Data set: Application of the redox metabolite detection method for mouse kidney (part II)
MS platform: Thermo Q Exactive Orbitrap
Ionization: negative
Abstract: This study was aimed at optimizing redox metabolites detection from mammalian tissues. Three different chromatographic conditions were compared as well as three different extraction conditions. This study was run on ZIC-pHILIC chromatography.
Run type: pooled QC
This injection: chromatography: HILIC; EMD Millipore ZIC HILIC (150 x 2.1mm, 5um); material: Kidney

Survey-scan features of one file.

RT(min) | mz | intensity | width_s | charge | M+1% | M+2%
0.13 | 94.993 | 1.0e5 | 6 | - | - | -
0.13 | 169.087 | 8.4e4 | 9 | - | - | -
0.25 | 139.938 | 4.7e4 | 36 | - | - | -
0.28 | 94.978 | 5.2e4 | 13 | - | - | -
0.35 | 96.977 | 2.9e5 | 21 | - | - | -
0.38 | 106.041 | 9.2e4 | 6 | - | - | -
0.38 | 169.087 | 7.3e4 | 10 | - | - | -
0.38 | 109.041 | 6.2e4 | 6 | - | - | -
0.38 | 194.082 | 4.7e4 | 24 | - | - | -
0.43 | 76.970 | 5.2e5 | 22 | - | - | -
0.55 | 213.143 | 4.6e4 | 9 | - | - | -
0.60 | 169.087 | 5.6e4 | 22 | - | - | -
0.65 | 166.054 | 4.8e5 | 6 | 1 | 5 | -
0.65 | 96.977 | 2.7e5 | 18 | - | - | -
0.65 | 94.977 | 5.4e4 | 10 | - | - | -
0.70 | 95.980 | 4.0e5 | 31 | - | - | -
0.75 | 116.035 | 4.5e4 | 6 | - | - | -
0.78 | 166.054 | 4.7e5 | 9 | 1 | 9 | -
0.80 | 260.929 | 4.7e4 | 9 | - | - | -
0.83 | 220.147 | 5.0e4 | 9 | - | - | -
0.85 | 94.984 | 5.2e4 | 11 | - | - | -
0.90 | 94.977 | 5.2e4 | 6 | - | - | -
0.93 | 115.076 | 4.8e5 | 29 | - | - | -
0.95 | 116.929 | 4.6e5 | 46 | - | - | -
0.95 | 96.977 | 2.6e5 | 8 | - | - | -
1.00 | 125.900 | 4.6e4 | 14 | - | - | -
1.03 | 232.925 | 5.9e4 | 3 | - | - | -
1.03 | 109.041 | 4.9e4 | 17 | - | - | -
1.05 | 360.888 | 7.2e4 | 61 | - | - | -
1.08 | 169.087 | 7.2e4 | 18 | - | - | -
1.13 | 107.934 | 9.4e4 | 100 | - | - | -
1.13 | 232.925 | 7.0e4 | 4 | - | - | -
1.23 | 95.980 | 4.4e5 | 34 | - | - | -
1.28 | 116.080 | 4.6e4 | 31 | - | - | -
1.33 | 320.896 | 1.1e5 | 93 | - | - | -
1.33 | 125.024 | 4.6e4 | 36 | - | - | -
1.38 | 350.871 | 9.1e4 | 27 | - | - | -
1.38 | 94.977 | 6.0e4 | 10 | - | - | -
1.40 | 96.977 | 2.8e5 | 12 | - | - | -
1.40 | 146.966 | 1.3e5 | 40 | - | - | -
1.40 | 156.895 | 4.7e4 | 27 | - | - | -
1.45 | 114.936 | 1.2e5 | 10 | - | - | -
1.55 | 220.936 | 9.0e4 | 7 | - | - | -
1.55 | 276.932 | 6.9e4 | 60 | - | - | -
1.55 | 294.904 | 6.3e4 | 30 | - | - | -
1.55 | 232.925 | 5.4e4 | 7 | - | - | -
1.60 | 114.936 | 1.2e5 | 7 | - | - | -
1.60 | 169.087 | 5.9e4 | 36 | - | - | -
1.63 | 173.958 | 4.6e4 | 10 | - | - | -
1.65 | 235.954 | 4.7e4 | 15 | - | - | -
1.70 | 238.870 | 9.3e4 | 3 | - | - | -
1.70 | 234.872 | 6.2e4 | 3 | - | - | -
1.72 | 592.365 | 7.3e4 | 6 | 2 | 70 | -
1.73 | 819.521 | 3.7e5 | 9 | 1 | 61 | 28
1.73 | 462.257 | 2.9e5 | 7 | 1 | 39 | -
1.73 | 843.523 | 1.1e5 | 6 | - | - | -
1.73 | 474.759 | 5.8e4 | 7 | - | - | -
1.73 | 94.977 | 5.7e4 | 10 | - | - | -
1.73 | 473.249 | 4.8e4 | 4 | - | - | -
1.75 | 486.256 | 7.5e4 | 5 | - | - | -
1.75 | 465.305 | 5.3e5 | 6 | 1 | 30 | -
1.75 | 806.502 | 4.6e5 | 9 | 1 | 54 | -
1.75 | 461.249 | 4.3e5 | 6 | 2 | 41 | -
1.75 | 909.554 | 4.3e5 | 7 | 1 | 37 | -
1.75 | 745.506 | 4.0e5 | 7 | - | - | -
1.75 | 857.524 | 4.0e5 | 7 | 1 | 51 | -
1.75 | 459.294 | 3.7e5 | 9 | 1 | 42 | -
1.75 | 881.524 | 3.5e5 | 7 | 1 | 60 | -
1.75 | 776.504 | 3.5e5 | 7 | 1 | 39 | -
1.75 | 808.517 | 2.8e5 | 9 | 1 | 63 | -
1.75 | 883.538 | 2.7e5 | 7 | - | - | -
1.75 | 786.538 | 2.3e5 | 6 | - | - | -
1.75 | 769.507 | 2.0e5 | 7 | - | - | -
1.75 | 489.277 | 2.0e5 | 9 | 1 | 29 | -
1.75 | 841.509 | 1.9e5 | 9 | 1 | 62 | -
1.75 | 416.761 | 1.8e5 | 7 | 2 | 40 | -
1.75 | 793.507 | 1.8e5 | 9 | - | - | -
1.75 | 721.506 | 1.4e5 | 7 | - | - | -
1.75 | 778.519 | 1.3e5 | 6 | - | - | -
1.75 | 475.265 | 1.2e5 | 6 | 2 | 46 | -
1.75 | 791.546 | 1.2e5 | 6 | - | - | -
1.75 | 485.249 | 1.0e5 | 7 | 2 | 54 | -
1.75 | 796.520 | 7.8e4 | 6 | - | - | -
1.75 | 83.060 | 7.4e4 | 6 | - | - | -
1.75 | 585.435 | 6.9e4 | 7 | - | - | -
1.75 | 473.310 | 6.7e4 | 9 | - | - | -
1.75 | 83.059 | 5.4e4 | 7 | - | - | -
1.75 | 162.982 | 5.2e4 | 6 | - | - | -
1.77 | 627.501 | 1.1e5 | 8 | 1 | 46 | -
1.77 | 462.759 | 1.0e5 | 9 | - | - | -
1.78 | 771.522 | 2.9e5 | 9 | - | - | -
1.78 | 770.516 | 2.3e5 | 15 | - | - | -
1.78 | 390.746 | 2.2e5 | 9 | 2 | 73 | -
1.78 | 833.521 | 1.6e5 | 7 | - | - | -
1.78 | 402.746 | 1.6e5 | 7 | 2 | 41 | -
1.78 | 421.227 | 1.4e5 | 10 | - | - | -
1.78 | 832.516 | 1.2e5 | 7 | - | - | -
1.78 | 393.769 | 1.1e5 | 3 | - | - | -
1.78 | 403.753 | 9.9e4 | 6 | 2 | 56 | -
1.78 | 365.343 | 9.2e4 | 7 | - | - | -
1.78 | 392.761 | 8.7e4 | 6 | - | - | -
1.78 | 474.257 | 8.4e4 | 9 | - | - | -
1.78 | 90.062 | 7.8e4 | 6 | - | - | -
1.78 | 432.279 | 7.7e4 | 7 | - | - | -
1.78 | 367.359 | 6.6e4 | 7 | - | - | -
1.78 | 436.217 | 6.5e4 | 6 | - | - | -
1.78 | 313.164 | 5.9e4 | 9 | - | - | -
1.78 | 463.766 | 5.9e4 | 6 | - | - | -
1.80 | 473.284 | 4.9e4 | 7 | - | - | -
1.80 | 772.533 | 4.1e5 | 15 | - | - | -
1.80 | 723.520 | 1.9e5 | 9 | - | - | -
1.80 | 311.296 | 1.5e5 | 11 | - | - | -
1.80 | 321.211 | 9.8e4 | 8 | - | - | -
1.80 | 355.322 | 5.6e4 | 4 | - | - | -
1.83 | 788.526 | 4.9e5 | 16 | 1 | 54 | -
1.83 | 746.515 | 4.7e5 | 20 | - | - | -
1.83 | 892.575 | 3.1e5 | 16 | 1 | 61 | -
1.83 | 790.542 | 3.0e5 | 15 | - | - | -
1.83 | 879.601 | 2.8e5 | 15 | - | - | -
1.83 | 313.078 | 2.1e5 | 16 | - | - | -
1.83 | 331.264 | 2.0e5 | 14 | 1 | 28 | -
1.83 | 838.566 | 1.7e5 | 16 | - | - | -
1.83 | 441.253 | 1.2e5 | 8 | - | - | -
1.83 | 362.237 | 1.1e5 | 8 | - | - | -
1.83 | 279.163 | 9.9e4 | 6 | - | - | -
1.83 | 410.000 | 8.9e4 | 6 | - | - | -
1.83 | 297.280 | 8.2e4 | 6 | - | - | -
1.83 | 93.619 | 8.2e4 | 16 | - | - | -
1.83 | 432.222 | 7.5e4 | 7 | - | - | -
1.83 | 741.529 | 5.7e4 | 7 | - | - | -
1.83 | 435.958 | 5.3e4 | 3 | - | - | -
1.83 | 323.259 | 5.1e4 | 6 | - | - | -
1.83 | 357.280 | 4.7e4 | 6 | - | - | -
1.83 | 337.311 | 4.6e4 | 6 | - | - | -
1.85 | 306.252 | 1.8e5 | 12 | - | - | -
1.85 | 534.489 | 5.2e5 | 10 | 1 | 39 | -
1.85 | 846.592 | 5.1e5 | 32 | 1 | 50 | -
1.85 | 767.547 | 5.0e5 | 19 | - | - | -
1.85 | 722.516 | 4.8e5 | 19 | - | - | -
1.85 | 297.153 | 4.7e5 | 11 | 1 | 20 | -
1.85 | 307.264 | 4.5e5 | 9 | 1 | 24 | -
1.85 | 894.591 | 4.3e5 | 19 | 1 | 61 | -
1.85 | 269.248 | 4.3e5 | 13 | 1 | 20 | -
1.85 | 309.280 | 4.2e5 | 10 | 1 | 25 | -
1.85 | 824.548 | 3.6e5 | 16 | 1 | 58 | -
1.85 | 309.174 | 3.5e5 | 9 | 1 | 16 | -
1.85 | 850.566 | 3.0e5 | 13 | - | - | -
1.85 | 876.581 | 2.7e5 | 16 | 1 | 51 | -
1.85 | 890.560 | 2.7e5 | 16 | 1 | 47 | -
1.85 | 299.259 | 2.6e5 | 12 | - | - | -
1.85 | 792.545 | 2.4e5 | 19 | 1 | 56 | -
1.85 | 536.505 | 2.4e5 | 13 | 1 | 39 | -
1.85 | 840.545 | 2.4e5 | 17 | 1 | 59 | -
1.85 | 828.580 | 2.2e5 | 25 | 1 | 56 | -
1.85 | 326.188 | 2.1e5 | 12 | 1 | 21 | -
1.85 | 353.201 | 2.0e5 | 10 | - | - | -
1.85 | 864.545 | 1.9e5 | 6 | - | - | -
1.85 | 96.287 | 1.9e5 | 16 | - | - | -
1.85 | 365.164 | 1.8e5 | 8 | 1 | 8 | -
1.85 | 397.227 | 1.6e5 | 8 | - | - | -
1.85 | 736.496 | 1.6e5 | 16 | - | - | -
1.85 | 255.246 | 1.6e5 | 4 | - | - | -
1.85 | 96.285 | 1.5e5 | 13 | - | - | -
1.85 | 94.733 | 1.4e5 | 13 | - | - | -
1.85 | 790.578 | 1.3e5 | 9 | - | - | -
1.85 | 250.145 | 1.1e5 | 6 | - | - | -
1.85 | 94.732 | 1.1e5 | 7 | - | - | -
1.85 | 175.025 | 1.1e5 | 6 | - | - | -
1.85 | 337.206 | 1.1e5 | 14 | - | - | -
1.85 | 285.222 | 1.0e5 | 12 | - | - | -
1.85 | 242.221 | 9.5e4 | 4 | - | - | -
1.85 | 236.105 | 8.3e4 | 7 | - | - | -
1.85 | 381.232 | 7.6e4 | 9 | - | - | -
1.85 | 94.844 | 7.5e4 | 7 | - | - | -
1.85 | 295.264 | 6.7e4 | 6 | - | - | -
1.85 | 343.251 | 6.2e4 | 4 | - | - | -
1.87 | 555.274 | 1.7e5 | 13 | 1 | 49 | -
1.87 | 878.597 | 4.1e5 | 20 | - | - | -
1.87 | 507.273 | 1.2e5 | 7 | - | - | -
1.87 | 153.992 | 1.0e5 | 28 | - | - | -
1.87 | 105.019 | 9.8e4 | 60 | - | - | -
1.87 | 297.047 | 9.4e4 | 12 | - | - | -
1.87 | 410.013 | 9.1e4 | 10 | - | - | -
1.87 | 325.275 | 8.9e4 | 9 | - | - | -
1.87 | 325.217 | 8.0e4 | 3 | - | - | -
1.87 | 239.202 | 7.0e4 | 4 | - | - | -
1.87 | 309.223 | 6.4e4 | 6 | - | - | -
1.89 | 306.985 | 4.3e5 | 11 | 1 | 11 | 6
1.89 | 454.968 | 2.1e5 | 11 | - | - | -
1.89 | 342.247 | 1.8e5 | 10 | - | - | -
1.89 | 285.271 | 1.7e5 | 11 | - | - | -
1.90 | 871.595 | 3.2e5 | 22 | - | - | -
1.90 | 347.035 | 3.0e5 | 9 | 1 | 12 | -
1.90 | 283.257 | 2.7e5 | 10 | - | - | -
1.90 | 297.244 | 2.1e5 | 9 | 1 | 25 | -
1.90 | 816.544 | 1.8e5 | 17 | - | - | -
1.90 | 271.228 | 1.6e5 | 10 | - | - | -
1.90 | 855.595 | 1.4e5 | 20 | - | - | -
1.90 | 267.143 | 1.4e5 | 10 | - | - | -
1.90 | 315.291 | 1.2e5 | 8 | - | - | -
1.90 | 393.023 | 1.1e5 | 10 | - | - | -
1.90 | 320.993 | 1.0e5 | 7 | - | - | -
1.90 | 344.154 | 9.2e4 | 6 | - | - | -
1.90 | 332.006 | 8.2e4 | 9 | - | - | -
1.90 | 224.083 | 8.2e4 | 3 | - | - | -
1.90 | 94.845 | 7.7e4 | 16 | - | - | -
1.90 | 300.262 | 5.8e4 | 4 | - | - | -
1.90 | 390.240 | 5.7e4 | 9 | - | - | -
1.92 | 248.080 | 1.1e5 | 9 | - | - | -
1.92 | 268.236 | 7.4e4 | 7 | - | - | -
1.92 | 671.468 | 6.3e4 | 9 | - | - | -
1.92 | 237.186 | 4.9e5 | 9 | - | - | -
1.92 | 95.980 | 4.5e5 | 32 | - | - | -
1.92 | 795.563 | 4.1e5 | 37 | - | - | -
1.92 | 391.025 | 2.3e5 | 7 | - | - | -
1.92 | 152.989 | 1.8e5 | 10 | - | - | -
1.92 | 768.552 | 1.4e5 | 9 | - | - | -
1.92 | 275.008 | 1.4e5 | 8 | - | - | -
1.92 | 485.682 | 1.2e5 | 5 | 2 | 37 | -
1.92 | 200.174 | 1.1e5 | 38 | - | - | -
1.92 | 461.683 | 1.1e5 | 3 | - | - | -
1.92 | 295.228 | 1.0e5 | 6 | - | - | -
1.92 | 483.273 | 9.4e4 | 6 | - | - | -
1.92 | 346.170 | 9.1e4 | 3 | - | - | -
1.92 | 601.326 | 8.5e4 | 16 | - | - | -
1.92 | 459.327 | 8.4e4 | 4 | - | - | -
1.92 | 240.059 | 7.6e4 | 4 | - | - | -
1.92 | 362.107 | 7.0e4 | 4 | - | - | -
1.92 | 294.207 | 6.4e4 | 6 | - | - | -
1.92 | 615.462 | 6.3e4 | 4 | - | - | -
1.94 | 251.202 | 1.5e5 | 10 | - | - | -
1.95 | 227.997 | 4.4e5 | 6 | - | - | -
1.95 | 225.186 | 3.6e5 | 9 | 1 | 14 | -
1.95 | 205.160 | 3.0e5 | 25 | - | - | -
1.95 | 267.233 | 1.9e5 | 16 | - | - | -
1.95 | 265.157 | 1.8e5 | 8 | - | - | -
1.95 | 324.091 | 1.7e5 | 8 | 1 | 27 | -
1.95 | 826.562 | 1.4e5 | 26 | - | - | -
1.95 | 291.003 | 1.3e5 | 9 | - | - | -
1.95 | 221.155 | 1.2e5 | 7 | - | - | -
1.95 | 321.002 | 1.2e5 | 9 | - | - | -
1.95 | 864.545 | 1.1e5 | 7 | - | - | -
1.95 | 292.192 | 9.7e4 | 12 | - | - | -
1.95 | 93.620 | 9.3e4 | 16 | - | - | -
1.95 | 291.124 | 9.1e4 | 4 | - | - | -
1.95 | 269.212 | 8.9e4 | 10 | - | - | -
1.95 | 96.399 | 8.2e4 | 9 | - | - | -
1.95 | 377.009 | 8.1e4 | 5 | - | - | -
1.95 | 90.954 | 7.7e4 | 15 | - | - | -
1.95 | 829.583 | 7.7e4 | 6 | - | - | -
1.95 | 509.288 | 6.8e4 | 12 | - | - | -
1.95 | 247.170 | 6.6e4 | 6 | - | - | -
1.95 | 239.202 | 6.3e4 | 7 | - | - | -
1.95 | 473.682 | 6.1e4 | 3 | - | - | -
1.95 | 699.500 | 5.9e4 | 9 | - | - | -
1.95 | 220.147 | 5.7e4 | 3 | - | - | -
1.95 | 260.992 | 5.3e4 | 4 | - | - | -
1.97 | 614.458 | 1.1e5 | 22 | - | - | -
1.97 | 547.963 | 4.4e5 | 7 | - | - | -
1.97 | 643.291 | 4.2e5 | 11 | 1 | 42 | 9
1.97 | 239.060 | 3.8e5 | 19 | - | - | -
1.97 | 223.170 | 3.6e5 | 7 | - | - | -
1.97 | 524.299 | 3.4e5 | 9 | 1 | 30 | -
1.97 | 544.268 | 2.1e5 | 10 | - | - | -
1.97 | 549.959 | 2.0e5 | 7 | 1 | 29 | -
1.97 | 197.155 | 1.7e5 | 10 | - | - | -
1.97 | 440.953 | 1.6e5 | 6 | - | - | -
1.97 | 385.224 | 1.5e5 | 9 | 1 | 35 | -
1.97 | 223.028 | 1.4e5 | 6 | - | - | -
1.97 | 568.269 | 1.2e5 | 4 | - | - | -
1.97 | 207.139 | 1.1e5 | 15 | - | - | -
1.97 | 320.001 | 1.1e5 | 9 | - | - | -
1.97 | 241.181 | 1.1e5 | 7 | - | - | -
1.97 | 317.990 | 8.0e4 | 7 | - | - | -
1.97 | 280.059 | 7.9e4 | 5 | - | - | -
1.97 | 253.145 | 7.8e4 | 12 | - | - | -
1.97 | 322.076 | 7.8e4 | 6 | - | - | -
1.97 | 84.842 | 7.7e4 | 12 | - | - | -
1.97 | 244.138 | 7.6e4 | 4 | - | - | -
1.97 | 236.096 | 7.5e4 | 6 | - | - | -
1.97 | 84.843 | 7.4e4 | 19 | - | - | -
1.97 | 94.845 | 6.5e4 | 10 | - | - | -
1.97 | 223.134 | 5.7e4 | 6 | - | - | -
1.97 | 622.311 | 5.1e4 | 12 | - | - | -
1.97 | 280.102 | 4.8e4 | 7 | - | - | -
1.97 | 277.144 | 4.8e4 | 6 | - | - | -
1.99 | 254.176 | 7.4e4 | 7 | - | - | -
2.00 | 235.170 | 2.2e5 | 12 | - | - | -
2.00 | 169.992 | 2.0e5 | 10 | - | - | -
2.00 | 314.951 | 1.7e5 | 9 | - | - | -
2.00 | 316.949 | 1.2e5 | 6 | - | - | -
2.00 | 213.186 | 1.2e5 | 38 | - | - | -
2.00 | 299.202 | 1.0e5 | 6 | - | - | -
2.00 | 612.391 | 1.0e5 | 12 | - | - | -
2.00 | 238.189 | 8.8e4 | 7 | - | - | -
2.00 | 597.305 | 8.2e4 | 12 | - | - | -
2.00 | 145.123 | 7.4e4 | 26 | - | - | -
2.00 | 122.025 | 6.6e4 | 6 | - | - | -
2.00 | 249.186 | 6.4e4 | 6 | - | - | -
2.00 | 456.973 | 6.1e4 | 4 | - | - | -
2.00 | 349.977 | 6.1e4 | 6 | - | - | -
2.00 | 630.339 | 5.8e4 | 15 | - | - | -
2.00 | 313.239 | 5.7e4 | 3 | - | - | -
2.00 | 647.468 | 5.6e4 | 3 | - | - | -
2.01 | 548.966 | 1.1e5 | 9 | - | - | -
2.01 | 266.140 | 7.2e4 | 7 | - | - | -
2.02 | 628.328 | 4.8e5 | 15 | - | - | -
2.02 | 476.279 | 2.2e5 | 12 | - | - | -
2.02 | 621.307 | 2.1e5 | 11 | - | - | -
2.02 | 464.315 | 1.7e5 | 12 | - | - | -
2.02 | 240.160 | 1.6e5 | 6 | - | - | -
2.02 | 261.007 | 1.3e5 | 8 | - | - | -
2.02 | 595.290 | 1.2e5 | 9 | - | - | -
2.02 | 496.267 | 1.1e5 | 5 | - | - | -
2.02 | 269.139 | 8.7e4 | 6 | - | - | -
2.02 | 330.135 | 8.7e4 | 4 | - | - | -
2.02 | 750.550 | 8.2e4 | 6 | - | - | -
2.02 | 354.102 | 7.8e4 | 9 | - | - | -
2.02 | 642.488 | 7.2e4 | 13 | - | - | -
2.02 | 615.172 | 7.2e4 | 6 | - | - | -
2.02 | 243.197 | 6.9e4 | 4 | - | - | -
2.02 | 598.373 | 5.9e4 | 18 | 1 | 62 | -
2.02 | 343.261 | 5.9e4 | 9 | - | - | -
2.02 | 673.485 | 5.5e4 | 13 | - | - | -
2.02 | 437.285 | 5.3e4 | 3 | - | - | -
2.04 | 258.008 | 3.7e5 | 7 | 1 | 15 | -
2.04 | 616.474 | 2.6e5 | 22 | 1 | 46 | -
2.04 | 463.283 | 8.1e4 | 13 | - | - | -
2.04 | 185.155 | 3.0e5 | 15 | - | - | -
2.04 | 238.145 | 1.1e5 | 5 | - | - | -
2.04 | 125.900 | 8.8e4 | 10 | - | - | -
2.04 | 155.071 | 7.8e4 | 16 | - | - | -
2.04 | 228.160 | 7.2e4 | 9 | - | - | -
2.04 | 299.026 | 7.1e4 | 6 | - | - | -
2.04 | 427.213 | 6.9e4 | 9 | - | - | -
2.04 | 112.999 | 6.1e4 | 9 | - | - | -
2.04 | 545.271 | 5.8e4 | 7 | - | - | -
2.04 | 252.161 | 5.7e4 | 10 | - | - | -
2.04 | 498.262 | 5.5e4 | 4 | - | - | -
2.04 | 437.242 | 5.4e4 | 4 | - | - | -
2.04 | 270.171 | 4.9e4 | 11 | - | - | -
2.06 | 604.326 | 4.3e5 | 15 | 1 | 38 | -
2.06 | 571.290 | 2.6e5 | 13 | 1 | 28 | -
2.07 | 226.145 | 3.1e5 | 7 | 1 | 14 | -
2.07 | 329.191 | 1.5e5 | 9 | 1 | 20 | -
2.07 | 462.299 | 1.4e5 | 13 | 1 | 25 | -
2.07 | 371.208 | 1.3e5 | 10 | - | - | -
2.07 | 213.103 | 1.2e5 | 12 | - | - | -
2.07 | 606.341 | 1.2e5 | 14 | - | - | -
2.07 | 484.328 | 9.2e4 | 12 | - | - | -
2.07 | 187.134 | 8.0e4 | 18 | - | - | -
2.07 | 133.087 | 6.9e4 | 7 | - | - | -
2.07 | 272.186 | 6.4e4 | 7 | - | - | -
2.07 | 258.117 | 5.7e4 | 11 | - | - | -
2.07 | 508.328 | 5.7e4 | 7 | - | - | -
2.07 | 225.150 | 5.4e4 | 4 | - | - | -
2.07 | 477.282 | 5.4e4 | 9 | - | - | -
2.07 | 482.288 | 5.0e4 | 6 | - | - | -
2.09 | 460.328 | 2.6e5 | 16 | - | - | -
2.09 | 158.127 | 1.8e5 | 21 | - | - | -
2.09 | 629.331 | 1.7e5 | 15 | - | - | -
2.09 | 239.165 | 1.2e5 | 15 | - | - | -
2.09 | 540.330 | 9.3e4 | 15 | - | - | -
2.09 | 372.070 | 6.2e4 | 9 | - | - | -
2.09 | 294.135 | 5.4e4 | 25 | - | - | -
2.09 | 602.310 | 4.8e4 | 12 | - | - | -
2.09 | 450.263 | 4.7e4 | 10 | - | - | -
2.11 | 300.935 | 6.8e4 | 8 | - | - | -
2.12 | 437.268 | 5.0e5 | 18 | 1 | 27 | -
2.12 | 478.294 | 4.0e5 | 15 | 1 | 38 | -
2.12 | 583.346 | 4.0e5 | 16 | - | - | -
2.12 | 169.123 | 2.4e5 | 10 | - | - | -
2.12 | 570.343 | 1.6e5 | 15 | 1 | 44 | -
2.12 | 132.929 | 1.5e5 | 31 | - | - | -
2.12 | 494.325 | 1.4e5 | 15 | - | - | -
2.12 | 848.604 | 1.3e5 | 38 | - | - | -
2.12 | 243.992 | 1.2e5 | 7 | - | - | -
2.12 | 166.040 | 1.0e5 | 12 | - | - | -
2.12 | 876.581 | 1.0e5 | 12 | - | - | -
2.12 | 457.235 | 9.8e4 | 9 | - | - | -
2.12 | 167.108 | 8.9e4 | 6 | - | - | -
2.12 | 163.062 | 8.1e4 | 12 | - | - | -
2.12 | 806.596 | 7.8e4 | 16 | - | - | -
2.12 | 697.485 | 6.9e4 | 4 | - | - | -
2.12 | 111.020 | 6.5e4 | 6 | - | - | -
2.12 | 239.129 | 6.3e4 | 3 | - | - | -
2.12 | 91.040 | 6.2e4 | 13 | - | - | -
2.12 | 270.117 | 5.3e4 | 7 | - | - | -
2.12 | 566.349 | 4.8e4 | 4 | - | - | -
2.12 | 227.165 | 4.7e4 | 6 | - | - | -
2.12 | 290.143 | 4.6e4 | 4 | - | - | -
2.14 | 435.252 | 3.4e5 | 16 | 1 | 26 | -
2.14 | 244.155 | 2.6e5 | 7 | - | - | -
2.14 | 433.236 | 2.2e5 | 15 | 1 | 21 | -
2.14 | 436.284 | 2.0e5 | 18 | - | - | -
2.14 | 155.108 | 1.5e5 | 13 | - | - | -
2.14 | 179.056 | 1.4e5 | 50 | - | - | -
2.14 | 486.344 | 1.3e5 | 13 | - | - | -
2.14 | 316.040 | 1.0e5 | 9 | - | - | -
2.14 | 578.309 | 8.9e4 | 13 | - | - | -
